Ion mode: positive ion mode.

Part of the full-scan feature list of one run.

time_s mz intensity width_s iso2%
182 652.023 4.1e3 3 -
182 692.635 2.6e3 2 -
182 613.336 2.4e3 2 -
182 821.434 2.4e3 3 -
182 617.589 2.3e3 2 -
182 543.799 2.2e3 2 -
182 562.608 2.2e3 2 -
182 783.851 2.0e3 3 -
182 363.168 5.6e3 2 31
182 472.769 4.4e3 2 -
182 449.146 2.6e3 2 -
182 594.823 2.5e3 2 -
182 89.507 2.4e3 128 -
182 646.316 2.1e3 1 -
183 565.272 3.3e3 3 -
183 236.999 2.6e3 2 -
183 245.914 2.5e3 8 -
183 257.979 8.3e3 15 -
183 565.771 2.5e3 2 -
183 230.889 2.2e3 24 -
184 282.903 3.6e3 5 -
184 270.208 3.0e3 2 -
184 572.312 2.6e3 2 -
184 539.789 2.6e3 3 -
184 540.040 3.5e3 2 -
185 558.273 2.4e3 2 -
185 597.280 2.7e3 2 -
185 597.080 2.7e3 2 -
185 220.023 2.6e3 25 -
185 817.937 2.4e3 2 -
185 716.853 2.1e3 2 -
185 457.176 7.1e3 2 37
185 215.092 4.2e3 141 -
185 491.942 2.8e3 3 -
185 707.366 2.8e3 3 -
185 942.478 2.6e3 2 -
185 556.989 6.5e3 2 -
185 756.848 4.1e3 3 -
185 757.102 3.9e3 3 -
185 652.410 3.5e3 2 -
